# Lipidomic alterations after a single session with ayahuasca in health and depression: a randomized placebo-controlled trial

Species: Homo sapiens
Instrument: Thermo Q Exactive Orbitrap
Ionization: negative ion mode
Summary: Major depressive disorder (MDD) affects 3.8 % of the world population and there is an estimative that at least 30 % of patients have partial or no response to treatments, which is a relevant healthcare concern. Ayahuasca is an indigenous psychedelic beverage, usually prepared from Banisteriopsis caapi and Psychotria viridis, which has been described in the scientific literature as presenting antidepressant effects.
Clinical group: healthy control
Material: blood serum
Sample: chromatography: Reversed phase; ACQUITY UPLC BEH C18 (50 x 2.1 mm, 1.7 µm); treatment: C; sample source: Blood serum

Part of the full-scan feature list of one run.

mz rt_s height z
629.300 503 1.4e5 -
276.943 503 1.1e5 -
204.026 503 8.3e4 -
387.167 503 8.1e4 -
126.987 503 7.6e4 -
521.277 503 3.7e5 -
845.611 503 2.5e5 -
775.614 503 2.4e5 -
789.613 503 1.9e5 -
717.462 503 1.9e5 -
625.287 503 1.7e5 -
640.266 503 1.3e5 -
393.267 503 1.3e5 -
359.208 503 1.2e5 -
378.060 503 1.1e5 -
141.022 504 3.2e5 -
217.014 504 2.7e5 -
336.910 504 2.4e5 -
621.208 504 2.1e5 -
529.269 504 1.4e5 -
624.236 504 1.2e5 -
168.030 504 1.1e5 -
465.582 505 3.2e5 -
465.047 505 3.1e5 -
522.238 505 2.6e5 -
318.995 505 2.1e5 -
392.905 505 1.6e5 -
407.187 505 1.3e5 -
215.129 505 1.3e5 -
285.207 505 1.3e5 -
563.235 506 2.4e5 -
463.293 506 2.2e5 -
816.576 506 2.0e5 -
113.061 506 1.9e5 -
411.348 506 1.8e5 -
627.340 506 1.5e5 -
495.318 506 1.5e5 -
186.113 506 8.5e4 -
465.039 506 4.0e5 -
597.218 506 2.7e5 -
267.233 506 2.0e5 -
412.896 506 1.9e5 -
298.156 506 1.6e5 -
203.030 506 1.5e5 -
183.033 506 1.4e5 -
366.270 506 1.3e5 -
252.979 506 1.0e5 -
131.071 506 9.8e4 -
141.011 507 2.9e5 -
504.216 507 2.0e5 -
418.913 507 2.0e5 -
199.046 507 1.7e5 -
568.362 507 1.6e5 -
283.192 507 1.6e5 -
112.002 507 1.5e5 -
459.261 507 1.1e5 -
506.243 508 3.2e5 -
537.488 508 2.2e5 -
441.018 508 1.9e5 -
663.529 508 1.8e5 -
687.542 508 1.6e5 -
407.265 509 3.3e5 -
438.278 509 1.8e5 -
408.286 509 1.7e5 -
691.338 509 1.5e5 -
681.578 509 1.4e5 -
257.103 509 1.2e5 -
503.213 509 3.7e5 -
217.014 509 2.7e5 -
621.262 509 2.3e5 -
841.578 509 1.7e5 -
532.286 509 1.7e5 -
487.209 509 1.5e5 -
301.078 509 1.3e5 -
545.284 510 3.5e5 -
509.351 510 2.5e5 -
375.203 510 1.9e5 -
485.307 510 1.7e5 -
140.972 510 1.6e5 -
479.306 510 1.5e5 -
239.129 510 1.4e5 -
327.254 510 1.3e5 -
202.997 510 1.3e5 -
794.569 510 1.3e5 -
685.600 510 1.2e5 -
222.000 510 1.1e5 -
449.099 510 1.1e5 -
474.853 511 1.8e5 -
693.301 511 1.7e5 -
271.228 511 1.6e5 -
389.182 511 1.4e5 -
519.350 511 1.4e5 -
245.997 511 1.2e5 -
413.221 511 9.3e4 -
141.011 512 3.1e5 -
855.592 512 2.3e5 -
647.511 512 2.0e5 -
141.062 512 1.7e5 -
203.029 512 1.6e5 -
301.166 512 1.6e5 -
495.442 512 1.5e5 -
203.983 512 1.3e5 -
657.371 512 1.2e5 -
137.027 513 4.2e5 -
717.462 513 2.3e5 -
285.026 513 2.0e5 -
543.320 513 1.9e5 -
565.268 513 1.8e5 -
447.334 513 1.7e5 -
586.334 513 1.7e5 -
259.119 513 1.3e5 -
216.994 514 2.9e5 -
199.134 514 2.0e5 -
731.477 514 1.8e5 -
375.166 514 1.6e5 -
285.271 514 1.9e5 -
317.160 514 1.8e5 -
194.989 514 1.8e5 -
351.221 514 1.3e5 -
158.989 514 1.2e5 -
283.155 514 1.2e5 -
116.080 514 1.2e5 -
465.568 515 4.0e5 -
465.033 515 3.2e5 -
492.247 515 2.7e5 -
660.554 515 2.2e5 -
257.240 515 2.0e5 -
333.156 515 1.6e5 -
264.946 515 1.1e5 -
276.943 516 1.3e5 -
291.008 516 1.3e5 -
186.114 516 1.2e5 -
331.177 516 1.0e5 -
145.087 516 9.3e4 -
168.020 517 1.8e5 -
466.577 517 1.7e5 -
396.983 517 1.7e5 -
509.334 517 1.5e5 -
465.390 517 1.3e5 -
289.129 517 1.3e5 -
320.997 517 1.1e5 -
141.011 517 3.5e5 -
313.239 517 1.4e5 -
306.027 517 1.3e5 -
562.288 517 1.0e5 -
146.025 518 2.2e5 -
173.118 518 1.5e5 -
465.042 519 4.8e5 -
659.550 519 4.5e5 -
840.576 519 3.9e5 -
466.337 519 3.5e5 -
465.361 519 3.4e5 -
775.613 519 2.8e5 -
125.097 519 1.9e5 -
687.542 519 1.8e5 -
593.515 519 1.7e5 -
433.317 519 1.7e5 -
341.196 519 1.7e5 -
155.108 519 1.5e5 -
301.011 519 1.5e5 -
766.287 519 1.4e5 -
301.129 519 1.2e5 -
375.294 520 4.1e5 -
421.310 520 3.5e5 -
423.384 520 3.0e5 -
687.573 520 2.4e5 -
359.208 520 1.7e5 -
475.254 520 1.4e5 -
221.999 520 1.3e5 -
835.535 520 2.0e5 -
731.477 520 1.7e5 -
216.917 520 1.5e5 -
466.584 520 1.4e5 -
280.236 520 9.1e4 -
431.228 521 1.9e5 -
227.129 521 1.4e5 -
476.986 521 1.3e5 -
390.296 521 1.3e5 -
117.056 521 1.1e5 -
327.254 521 1.1e5 -
141.024 522 3.0e5 -
839.574 522 1.9e5 -
157.051 522 1.5e5 -
375.166 522 1.5e5 -
597.218 522 1.9e5 -
495.442 522 1.9e5 -
466.042 522 1.8e5 -
389.183 522 1.4e5 -
604.253 523 4.0e5 1
621.208 523 2.8e5 -
377.004 523 1.9e5 -
300.081 523 1.8e5 -
283.192 523 1.5e5 -
200.174 523 1.5e5 -
535.471 523 1.1e5 -
217.108 523 1.1e5 -
242.176 524 2.9e5 -
126.905 524 1.8e5 -
625.287 524 1.8e5 -
592.321 524 1.7e5 -
116.579 524 1.7e5 -
415.233 524 1.7e5 -
113.061 524 1.7e5 -
116.453 524 1.3e5 -
315.181 524 1.3e5 -
515.282 525 3.7e5 -
681.302 525 3.6e5 -
641.262 525 3.5e5 -
542.300 525 2.8e5 -
201.077 525 2.1e5 -
270.252 525 2.0e5 -
510.353 525 1.4e5 -
100.934 525 1.4e5 -
531.285 525 4.7e5 1
372.304 525 4.0e5 -
337.236 525 3.7e5 -
465.049 525 3.6e5 -
487.290 525 3.1e5 -
637.306 525 2.7e5 -
304.964 525 2.4e5 -
463.328 525 1.9e5 -
227.165 525 1.8e5 -
203.029 525 1.7e5 -
657.371 525 1.6e5 -
345.156 525 1.5e5 -
360.017 525 1.3e5 -
371.170 525 1.3e5 -
448.998 525 1.3e5 -
137.027 526 3.8e5 -
217.014 526 3.4e5 -
717.462 526 2.1e5 -
224.023 526 1.7e5 -
330.893 526 1.5e5 -
317.197 526 1.4e5 -
224.993 526 1.3e5 -
276.943 526 1.2e5 -
141.023 527 3.6e5 -
237.993 527 2.3e5 -
647.511 527 1.9e5 -
239.129 527 1.8e5 -
375.203 527 1.5e5 -
371.208 527 1.4e5 -
112.002 527 1.3e5 -
253.144 527 1.3e5 -
178.095 527 1.3e5 -
453.394 527 1.0e5 -
580.339 528 4.0e5 1
391.306 528 3.2e5 -
287.045 528 2.1e5 -
665.317 528 1.9e5 -
418.914 528 1.8e5 -
517.302 528 1.8e5 -
271.228 528 1.6e5 -
387.330 528 1.6e5 -
282.252 528 1.3e5 -
343.176 528 1.2e5 -
517.266 528 4.6e5 1
132.868 528 1.9e5 -
112.982 528 1.5e5 -
289.129 528 1.3e5 -
390.914 528 1.3e5 -
465.034 529 4.1e5 -
299.150 529 2.1e5 -
401.219 529 1.8e5 -
169.017 529 1.3e5 -
255.124 529 1.1e5 -
671.296 530 3.2e5 -
387.203 530 2.0e5 -
411.348 530 1.6e5 -
267.233 530 1.4e5 -
664.322 530 1.3e5 -
243.160 530 1.3e5 -
162.020 530 1.6e5 -
209.004 530 1.6e5 -
496.341 530 1.4e5 -
325.311 531 3.5e5 -
434.861 531 1.9e5 -
118.041 531 1.5e5 -
141.022 532 3.2e5 -
203.029 532 2.0e5 -
241.145 532 1.9e5 -
302.999 532 1.8e5 -
327.254 532 1.7e5 -
209.969 532 1.6e5 -
565.268 532 1.4e5 -
592.321 532 1.2e5 -
245.103 532 1.0e5 -
465.045 533 4.2e5 -
793.568 533 2.4e5 -
394.981 533 2.2e5 -
814.561 533 2.1e5 -
479.306 533 1.5e5 -
776.616 533 1.5e5 -
341.196 533 1.4e5 -
227.129 533 1.2e5 -
345.228 533 1.2e5 -
141.011 533 3.1e5 -
525.310 533 2.9e5 -
544.231 533 2.7e5 -
460.331 533 2.2e5 -
333.155 533 1.3e5 -
519.349 534 3.7e5 -
484.265 534 3.1e5 -
144.111 534 2.1e5 -
621.262 534 2.0e5 -
123.902 534 1.9e5 -
629.340 534 1.7e5 -
605.250 534 1.6e5 -
141.062 534 1.5e5 -
141.054 534 1.1e5 -
167.071 534 1.0e5 -
391.306 535 3.2e5 -
211.134 535 2.7e5 -
548.298 535 2.4e5 -
357.192 535 1.9e5 -
415.233 535 1.8e5 -
691.339 535 1.7e5 -
255.949 535 1.3e5 -
227.092 535 1.1e5 -
497.316 535 3.0e5 -
637.306 535 2.1e5 -
816.575 535 2.0e5 -
403.197 535 2.0e5 -
358.946 535 1.7e5 -
271.119 535 1.7e5 -
393.171 535 1.3e5 -
509.360 536 4.1e5 -
215.010 536 1.7e5 -
392.905 536 1.5e5 -
697.327 537 4.4e5 -
465.568 537 3.9e5 -
264.946 537 1.3e5 -
480.325 538 4.0e5 -
693.302 538 2.4e5 -
224.993 538 2.0e5 -
126.905 538 1.9e5 -
476.986 538 1.6e5 -
466.043 538 2.1e5 -
200.174 538 1.9e5 -
187.134 538 1.7e5 -
731.477 538 1.7e5 -
178.095 538 1.1e5 -
369.301 539 2.1e5 -
336.964 539 2.0e5 -
300.263 539 1.8e5 -
585.277 539 1.7e5 -
643.355 539 1.6e5 -
217.108 539 1.6e5 -
658.373 539 1.5e5 -
168.030 539 1.0e5 -
887.565 540 4.5e5 1
549.296 540 2.4e5 -
442.980 540 1.9e5 -
300.081 540 1.9e5 -
330.893 540 1.7e5 -
448.997 540 1.6e5 -
543.321 541 2.1e5 -
508.481 541 1.9e5 -
227.165 541 1.7e5 -
116.080 541 1.4e5 -
336.910 541 1.4e5 -
387.274 541 1.4e5 -
134.865 541 1.2e5 -
465.048 541 3.7e5 -
532.287 541 2.0e5 -
465.371 541 1.8e5 -
301.011 541 1.8e5 -
255.124 541 1.7e5 -
327.145 541 1.0e5 -
616.272 542 2.5e5 -
466.265 542 2.3e5 -
360.017 542 2.0e5 -
603.306 542 1.9e5 -
517.280 542 1.5e5 -
378.059 542 1.4e5 -
112.002 542 1.2e5 -
466.282 543 4.6e5 -
141.023 543 3.0e5 -
563.276 543 2.9e5 -
597.218 543 2.6e5 -
116.328 543 2.5e5 -
407.187 543 1.5e5 -
162.020 543 1.5e5 -
547.296 543 3.6e5 -
417.341 543 2.7e5 -
446.261 543 2.3e5 -
364.986 543 1.9e5 -
457.998 543 1.7e5 -
194.989 543 1.6e5 -
127.040 543 1.5e5 -
387.203 543 1.5e5 -
390.915 543 1.5e5 -
285.207 543 1.3e5 -
156.005 543 1.1e5 -
333.155 543 1.1e5 -
116.204 544 1.8e5 -
203.983 544 1.6e5 -
433.316 544 1.5e5 -
301.166 544 1.5e5 -
243.160 544 1.4e5 -
